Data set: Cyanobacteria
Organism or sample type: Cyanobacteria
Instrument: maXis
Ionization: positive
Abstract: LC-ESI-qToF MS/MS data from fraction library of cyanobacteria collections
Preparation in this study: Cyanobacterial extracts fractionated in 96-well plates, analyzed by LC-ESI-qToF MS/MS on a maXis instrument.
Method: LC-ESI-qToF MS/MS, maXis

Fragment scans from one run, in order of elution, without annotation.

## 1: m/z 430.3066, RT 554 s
105.0677	7
142.1224	8
191.0709	7
226.9514	8
228.9551	7
317.8735	6
337.2474	6
339.2240	7
428.7334	7
430.3076	100

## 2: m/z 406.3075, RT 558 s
145.0560	4
185.0774	4
204.1436	4
207.1719	4
283.2117	3
310.1677	3
334.1409	4
339.2260	3
404.3399	6
406.3087	100

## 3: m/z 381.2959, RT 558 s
105.0715	14
107.0839	7
145.0512	6
177.0382	7
193.1761	10
221.0146	9
293.2503	7
339.1841	10
360.4258	9
381.2956	100

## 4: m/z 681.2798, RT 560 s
359.2559	5
407.2987	5
473.2497	5
499.0097	5
642.9122	5
671.6897	5
677.3499	5
677.4381	6
678.2960	7
681.2801	100

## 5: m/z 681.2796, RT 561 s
318.2430	4
330.2738	4
372.2574	4
396.3316	4
397.3246	6
463.2164	4
565.2626	4
678.3682	4
679.3955	4
681.2826	100

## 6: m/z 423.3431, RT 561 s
119.0617	5
119.0877	6
169.0533	5
203.1778	6
288.9174	6
369.0884	5
372.1115	5
407.3739	5
421.2295	5
423.3442	100

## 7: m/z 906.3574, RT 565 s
226.9508	2
430.9137	2
455.2889	2
581.3439	2
634.8675	2
791.3282	2
885.4048	2
903.3904	2
903.4630	2
906.3605	100

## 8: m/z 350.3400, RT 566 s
107.0849	7
137.0949	8
151.1449	8
260.1223	9
266.2441	8
282.1341	10
302.2099	9
312.1547	10
348.3299	8
350.3405	100

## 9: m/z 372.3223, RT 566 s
88.0591	8
148.1187	9
151.0544	7
252.0233	8
257.2701	9
302.2168	12
307.1779	8
334.3009	14
348.8668	8
372.3233	100

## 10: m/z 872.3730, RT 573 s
263.7141	9
301.0903	8
340.2299	7
413.2496	8
430.9048	8
495.2828	8
633.3505	9
645.2952	8
661.4328	9
872.3724	100

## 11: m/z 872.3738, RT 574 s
167.0746	9
211.0577	7
226.9486	8
259.1222	7
399.1624	8
430.9148	6
598.9103	6
829.5117	14
869.7219	7
872.3758	100

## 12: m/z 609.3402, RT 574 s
421.2415	13
436.2511	9
493.2609	10
522.3032	19
535.2935	9
561.3566	14
581.3077	30
606.4365	10
607.2859	27
609.3422	100

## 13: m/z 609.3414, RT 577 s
147.1225	9
421.2465	12
493.2425	12
522.2923	9
523.3084	7
534.2606	10
565.2756	7
607.2935	31
607.3724	7
609.3436	100

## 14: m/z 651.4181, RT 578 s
162.0849	5
259.1868	4
274.2091	5
336.2409	3
370.1825	6
371.1890	5
585.4185	6
607.3793	3
608.3998	3
651.4220	100

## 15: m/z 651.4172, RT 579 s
274.2104	2
304.2254	2
370.1821	6
375.1910	2
378.9004	2
620.4250	2
648.4058	3
648.4785	7
649.4832	2
651.4223	100

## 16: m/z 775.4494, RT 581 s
362.9311	4
366.2445	5
368.2004	4
399.2162	6
430.9202	6
432.2011	14
433.2081	6
773.5206	4
773.6022	6
775.4501	100

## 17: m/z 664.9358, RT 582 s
188.0949	10
495.2641	16
602.3398	21
603.3478	11
603.3845	12
653.9421	9
661.4767	10
662.4567	14
662.4910	14
664.9360	100

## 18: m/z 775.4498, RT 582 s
270.1841	1
300.1385	1
336.2317	1
352.2179	1
366.2398	3
368.2029	2
400.2284	1
432.2015	5
434.2029	1
775.4486	100

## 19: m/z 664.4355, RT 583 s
226.9488	12
328.2396	9
498.8900	13
578.1703	10
602.3412	12
661.4361	12
661.4910	9
661.9589	19
662.3615	24
664.4352	100

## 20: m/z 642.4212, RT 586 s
226.9474	10
360.3123	8
385.2430	8
555.3677	9
624.4821	15
638.4741	9
639.5371	13
639.9457	17
640.4445	10
642.4203	100

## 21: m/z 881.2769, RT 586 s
172.1155	29
268.0237	6
270.0235	5
471.1041	100
472.1089	33
473.1016	59
474.1056	17
475.1019	13
522.5948	6
523.5948	7

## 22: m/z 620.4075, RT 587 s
144.0725	9
235.1250	9
263.1263	12
372.2115	9
433.0182	9
591.3159	8
617.4216	9
617.9244	16
618.4429	14
620.4104	100

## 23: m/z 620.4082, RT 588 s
166.0909	3
314.2408	3
367.2258	3
483.2650	3
609.4224	5
617.4950	3
617.9356	8
618.3730	3
618.4294	6
620.4118	100

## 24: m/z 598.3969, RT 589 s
122.0954	8
165.1457	9
235.1255	8
279.2013	8
321.8757	8
344.9051	8
531.1644	8
587.4238	8
596.4001	20
598.3987	100

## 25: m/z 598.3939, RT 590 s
133.0880	3
158.9649	3
226.9515	4
291.1994	3
384.7535	4
430.9082	3
431.9265	3
587.4010	5
595.9209	13
598.3998	100

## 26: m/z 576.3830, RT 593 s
153.1708	5
218.1221	5
265.1613	6
310.1264	5
367.8669	5
442.8612	9
565.3851	5
566.8918	5
573.4101	7
576.3865	100

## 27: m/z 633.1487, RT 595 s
226.9516	16
430.9078	15
549.2884	7
559.2714	28
560.2752	12
578.2815	8
587.2633	10
598.3985	7
619.2869	12
633.1514	100

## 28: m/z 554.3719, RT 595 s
298.6810	7
408.7143	8
454.3432	7
497.2819	14
520.3161	8
551.4902	11
551.9000	7
552.4055	8
552.4951	8
554.3722	100

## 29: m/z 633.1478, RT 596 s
158.9622	12
226.9513	9
238.9709	4
362.9255	6
430.9168	4
503.2879	4
559.2332	4
559.2703	6
619.2895	6
633.1487	100

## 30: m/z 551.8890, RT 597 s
270.0937	17
417.2374	15
497.2871	34
498.2890	19
518.8186	14
521.3156	14
543.3711	29
549.3558	100
550.3591	32
551.8856	27
